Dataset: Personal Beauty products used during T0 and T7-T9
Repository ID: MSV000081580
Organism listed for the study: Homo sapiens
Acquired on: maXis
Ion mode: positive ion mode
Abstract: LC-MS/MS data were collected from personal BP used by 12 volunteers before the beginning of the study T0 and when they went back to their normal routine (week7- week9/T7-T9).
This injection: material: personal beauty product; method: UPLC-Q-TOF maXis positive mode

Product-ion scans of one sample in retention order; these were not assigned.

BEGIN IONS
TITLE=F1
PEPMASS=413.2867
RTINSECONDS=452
107.071 91
142.939 173
144.941 89
271.043 47
273.839 80
295.080 105
331.270 59
332.270 89
373.166 47
379.270 70
382.969 59
411.215 734
411.268 79
411.323 77
413.288 999
END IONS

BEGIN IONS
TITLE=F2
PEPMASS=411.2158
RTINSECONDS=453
107.072 144
142.943 100
160.946 107
164.014 86
187.024 92
195.124 84
214.186 78
256.108 39
295.883 62
310.284 62
331.318 62
343.389 118
363.313 89
368.187 73
377.113 26
377.287 89
383.927 76
406.023 42
406.764 32
408.406 175
409.057 31
409.278 45
409.351 60
411.215 999
END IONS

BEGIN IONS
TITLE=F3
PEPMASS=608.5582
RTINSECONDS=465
263.097 194
281.245 111
281.268 194
296.872 245
339.249 197
348.302 211
350.223 69
350.305 999
351.303 446
353.310 335
388.282 124
391.328 97
429.280 142
461.172 135
466.237 86
476.379 142
493.023 176
509.231 69
543.297 90
543.325 104
547.343 138
557.200 93
563.365 159
586.425 135
598.162 73
605.418 162
606.300 187
606.432 149
END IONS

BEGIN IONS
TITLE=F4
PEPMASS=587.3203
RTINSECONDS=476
85.100 9
133.085 13
134.094 7
177.112 15
195.067 9
239.086 9
265.100 8
271.148 7
283.181 12
331.254 10
419.313 19
464.330 7
467.371 65
468.374 18
483.363 15
507.360 12
507.429 73
508.369 8
508.434 16
539.381 7
540.350 12
564.403 8
567.463 9
584.375 11
584.867 9
584.900 10
585.395 12
587.320 999
END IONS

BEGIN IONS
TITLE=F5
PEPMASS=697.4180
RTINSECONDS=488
99.114 133
133.085 67
134.089 88
140.069 87
270.291 69
278.830 100
302.832 87
319.306 90
326.943 66
394.884 66
477.004 66
482.692 105
570.922 67
596.484 217
610.872 66
612.347 99
614.735 76
616.762 66
617.461 999
618.462 821
619.478 72
622.245 93
651.437 85
683.520 81
684.549 76
694.442 67
694.835 67
695.102 129
END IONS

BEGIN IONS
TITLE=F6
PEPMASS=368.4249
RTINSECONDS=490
83.083 78
173.013 55
185.890 84
252.883 91
254.900 22
279.836 35
281.341 42
303.004 87
310.074 38
321.056 64
324.324 67
329.042 94
332.857 57
341.832 52
368.426 999
END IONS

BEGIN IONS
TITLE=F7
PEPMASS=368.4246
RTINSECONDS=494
175.011 61
193.125 49
196.945 58
200.232 49
226.219 44
247.233 51
256.235 44
258.228 19
259.731 40
300.983 64
310.315 128
311.121 54
328.786 38
329.944 75
339.008 26
342.877 27
352.268 39
365.141 24
366.000 12
366.137 29
366.400 28
368.425 999
END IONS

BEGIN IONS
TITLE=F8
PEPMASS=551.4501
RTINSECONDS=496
87.042 303
89.060 285
111.113 223
115.962 201
133.087 745
134.089 223
134.107 232
175.985 236
177.118 268
221.142 308
226.945 223
239.151 214
270.288 205
313.314 348
314.313 281
327.200 419
337.118 219
338.338 294
357.339 281
369.309 290
415.211 196
470.966 232
511.660 219
517.410 254
532.785 205
538.492 236
548.361 250
551.455 999
END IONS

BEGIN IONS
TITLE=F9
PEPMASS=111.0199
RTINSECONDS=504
80.065 557
98.969 645
100.010 721
109.026 948
111.023 999
END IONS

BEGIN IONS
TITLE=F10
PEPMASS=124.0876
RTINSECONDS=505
96.055 171
124.088 999
END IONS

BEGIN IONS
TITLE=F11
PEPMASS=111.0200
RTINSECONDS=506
88.005 801
105.963 999
108.052 384
109.017 560
END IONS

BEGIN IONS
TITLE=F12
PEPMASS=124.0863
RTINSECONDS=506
124.038 328
124.087 999
124.106 220
124.144 75
END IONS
